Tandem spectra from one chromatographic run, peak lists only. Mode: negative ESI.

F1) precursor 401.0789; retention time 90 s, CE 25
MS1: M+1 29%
strong (>30%): 112.9848 313.1001 331.1098 357.0903
medium (5-30%): 93.8931 180.9718 213.9056 213.9298 301.9453

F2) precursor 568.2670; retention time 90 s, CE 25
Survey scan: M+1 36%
strong (>30%): 303.2341
medium (5-30%): 196.0379 214.0489 379.0795 500.2811 508.2925 517.8012 568.2639
weak (<5%): 209.9198 388.7898

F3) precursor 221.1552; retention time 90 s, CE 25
strong (>30%): 221.1550
weak (<5%): 110.0246 112.9850 134.9222 149.0539 154.0615 177.0350 184.8754 202.8870

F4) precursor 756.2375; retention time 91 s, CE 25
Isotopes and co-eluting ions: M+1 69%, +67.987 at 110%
strong (>30%): 112.9853 327.2350 432.8743 552.2753 662.2094
medium (5-30%): 77.8857 201.2213 246.1263 323.0625 579.6397

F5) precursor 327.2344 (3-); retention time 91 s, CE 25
strong (>30%): 146.9382 174.9558 190.9281 283.2450 327.2340
medium (5-30%): 102.9479 146.9595 156.1148 186.9393 191.9458 215.3091 215.3296 227.0002 239.9005 262.8297
weak (<5%): 78.4166 97.2621 105.4350 133.6958

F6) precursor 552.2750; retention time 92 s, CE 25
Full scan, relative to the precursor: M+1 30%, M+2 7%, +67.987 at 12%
strong (>30%): 283.2443 327.2343
medium (5-30%): 78.9584 140.0115 196.0380 213.9255 229.1967 242.0442 552.2731
weak (<5%): 163.1510 166.0507 177.1641 191.1804 224.0704 249.1883 267.2346 276.9146 286.1305 301.9460 492.3086

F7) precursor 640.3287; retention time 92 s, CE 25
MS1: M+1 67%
strong (>30%): 214.0389 214.0617 283.2444 327.2356 580.3045 594.2460
medium (5-30%): 80.0488 571.7363

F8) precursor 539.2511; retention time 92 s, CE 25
strong (>30%): 253.2180 254.2215 479.2985
medium (5-30%): 214.1213 224.0699 225.0732 242.0808 478.2940
weak (<5%): 150.1963 211.1618 254.1931 419.1957 461.4671

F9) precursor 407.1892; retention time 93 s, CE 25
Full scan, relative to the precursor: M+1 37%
strong (>30%): 339.2009
medium (5-30%): 214.1612 264.1904 303.9219

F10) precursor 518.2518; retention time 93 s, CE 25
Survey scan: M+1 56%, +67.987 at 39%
strong (>30%): 253.2182 450.2643 472.2068
medium (5-30%): 174.9555 214.1275 221.9148 270.0793 289.8715 372.0688 513.1552

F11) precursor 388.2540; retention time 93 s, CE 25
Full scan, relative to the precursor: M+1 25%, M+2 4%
strong (>30%): 388.2541
weak (<5%): 174.9557

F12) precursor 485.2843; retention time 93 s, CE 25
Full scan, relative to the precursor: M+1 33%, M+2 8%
strong (>30%): 485.2846
weak (<5%): 107.8494 213.8105 339.1999 427.1731 459.0611

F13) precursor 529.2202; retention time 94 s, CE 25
strong (>30%): 303.2344 304.2375
medium (5-30%): 140.0119 242.0447 260.2479
weak (<5%): 78.9583 196.0378 216.2397 216.2609 234.1579 259.2449 309.0428

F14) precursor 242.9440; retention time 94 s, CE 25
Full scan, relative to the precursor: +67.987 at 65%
strong (>30%): 174.9559
medium (5-30%): 146.9608
weak (<5%): 148.9562

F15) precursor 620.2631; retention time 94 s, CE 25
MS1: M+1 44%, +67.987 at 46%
strong (>30%): 283.2424 327.2344 552.2780
medium (5-30%): 96.9596 125.0103 140.0116 242.0450 303.2354 313.9884 341.0021

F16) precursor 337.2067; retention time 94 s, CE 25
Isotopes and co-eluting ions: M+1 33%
strong (>30%): 337.2072
medium (5-30%): 126.9044 132.9794 146.9389 200.9680 206.9729 301.9061
weak (<5%): 112.9853 271.0440

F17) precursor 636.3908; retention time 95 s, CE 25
strong (>30%): 201.1138 227.2023 303.2345 500.2812
medium (5-30%): 78.9584 109.9906 125.0970 167.0820 196.0371 217.1799 294.3596 410.8113 568.2585

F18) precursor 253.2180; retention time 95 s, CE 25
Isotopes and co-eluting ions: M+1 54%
strong (>30%): 253.2180
medium (5-30%): 212.5693 214.3692

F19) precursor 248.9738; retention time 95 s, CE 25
strong (>30%): 112.9849 248.9739
medium (5-30%): 180.9119 180.9233
weak (<5%): 85.0206 136.9087 154.9728 180.9729 214.2139

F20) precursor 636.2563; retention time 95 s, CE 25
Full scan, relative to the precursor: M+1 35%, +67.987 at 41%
strong (>30%): 201.1130 227.2012 303.2335 500.2808
medium (5-30%): 102.8949 125.0964 164.1499 196.0376 215.2358 301.9028 400.9512 568.2547

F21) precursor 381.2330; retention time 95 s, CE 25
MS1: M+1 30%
strong (>30%): 381.2333
medium (5-30%): 174.9569
weak (<5%): 133.9836 334.2893

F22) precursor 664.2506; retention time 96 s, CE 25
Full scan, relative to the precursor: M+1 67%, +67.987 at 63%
strong (>30%): 303.2342 528.2756
medium (5-30%): 84.0017 112.9851 242.0455 301.9478 308.8091 500.0052

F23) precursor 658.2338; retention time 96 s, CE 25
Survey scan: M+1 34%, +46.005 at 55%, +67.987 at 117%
strong (>30%): 196.0381 214.0241 298.0034 303.2345 325.9969 433.1933 584.2294 658.2345
medium (5-30%): 111.0575 112.9854 126.0083 129.9091 164.9262 174.9556 291.1809 353.7973 429.6822

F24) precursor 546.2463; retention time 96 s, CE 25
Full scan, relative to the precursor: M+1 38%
strong (>30%): 213.8497 253.2179
medium (5-30%): 478.2562 526.7540

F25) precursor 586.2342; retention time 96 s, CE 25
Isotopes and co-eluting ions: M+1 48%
strong (>30%): 303.2329 304.9159 472.2079 586.2381
medium (5-30%): 98.8670 174.9563 292.0636 301.9430 329.7446 450.2666

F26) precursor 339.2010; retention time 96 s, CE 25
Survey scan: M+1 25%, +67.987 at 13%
strong (>30%): 339.2011
weak (<5%): 190.9288 216.2271

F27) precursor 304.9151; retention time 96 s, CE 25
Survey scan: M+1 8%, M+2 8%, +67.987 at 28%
strong (>30%): 174.9559
medium (5-30%): 146.9608
weak (<5%): 248.9245 304.9157

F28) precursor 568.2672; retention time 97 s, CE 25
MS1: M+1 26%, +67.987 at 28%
strong (>30%): 303.2341 500.2807
medium (5-30%): 196.0385 215.2623
weak (<5%): 140.0113 151.0797 214.0475 259.2432 263.1859 304.9164 329.0853 429.9563

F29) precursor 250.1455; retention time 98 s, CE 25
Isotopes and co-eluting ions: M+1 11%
strong (>30%): 250.1456
weak (<5%): 103.9191 112.9848 113.9882 181.9144 214.9754

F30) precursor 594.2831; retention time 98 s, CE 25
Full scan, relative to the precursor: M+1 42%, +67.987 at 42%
strong (>30%): 329.2494 526.2952
medium (5-30%): 174.9561 196.0382 214.0462 350.7799

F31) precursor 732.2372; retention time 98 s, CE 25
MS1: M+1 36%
strong (>30%): 112.9850 219.1171 267.2177 283.2186 303.2350 527.1959 528.2720

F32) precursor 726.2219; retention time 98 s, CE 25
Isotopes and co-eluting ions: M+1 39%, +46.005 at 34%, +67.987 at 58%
strong (>30%): 174.9561 325.9966 658.2336
medium (5-30%): 89.9576 112.9851 117.9750 128.1068 217.9660 327.4000 441.2567 474.2285 584.2404 596.0780

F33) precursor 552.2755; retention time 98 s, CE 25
strong (>30%): 267.2340 492.3122
medium (5-30%): 224.0707 242.0453 283.2457 327.2356
weak (<5%): 140.0111 229.1978 273.1926 345.2343 419.6776 462.7688 552.2802

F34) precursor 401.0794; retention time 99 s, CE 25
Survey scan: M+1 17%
strong (>30%): 112.9848 313.0997 331.1097 357.0895
medium (5-30%): 100.9794 101.0369 156.8274 187.9787 203.7696

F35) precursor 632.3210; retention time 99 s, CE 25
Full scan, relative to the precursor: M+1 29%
strong (>30%): 112.9851 214.0676 214.0913 301.9065
medium (5-30%): 304.9142 357.4235 416.0997

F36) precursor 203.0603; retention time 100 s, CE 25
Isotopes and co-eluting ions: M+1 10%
strong (>30%): 161.0130
medium (5-30%): 114.9378 118.9657 156.9988 203.0606
weak (<5%): 146.9608 158.9972 184.8772 201.0446

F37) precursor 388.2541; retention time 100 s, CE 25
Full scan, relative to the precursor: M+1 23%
strong (>30%): 388.2540
medium (5-30%): 174.9560
weak (<5%): 75.0957 271.0402 303.8381

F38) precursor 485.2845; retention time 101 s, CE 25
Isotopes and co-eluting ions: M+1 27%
strong (>30%): 485.2849
weak (<5%): 161.8152 174.9553 280.9195 459.3672 459.4394

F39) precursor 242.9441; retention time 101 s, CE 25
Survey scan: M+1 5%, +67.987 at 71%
strong (>30%): 174.9559
medium (5-30%): 146.9608
weak (<5%): 148.9565

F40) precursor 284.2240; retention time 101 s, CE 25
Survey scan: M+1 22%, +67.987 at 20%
strong (>30%): 284.2245
medium (5-30%): 91.1143 148.9570 170.0925 214.0161 214.0390 238.0160
weak (<5%): 154.8979

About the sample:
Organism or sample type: Homo sapiens
Instrument: ABI Sciex 6600 TripleTOF
Material: Cultured cells
Genotype: circLARP2 knockout
Strain: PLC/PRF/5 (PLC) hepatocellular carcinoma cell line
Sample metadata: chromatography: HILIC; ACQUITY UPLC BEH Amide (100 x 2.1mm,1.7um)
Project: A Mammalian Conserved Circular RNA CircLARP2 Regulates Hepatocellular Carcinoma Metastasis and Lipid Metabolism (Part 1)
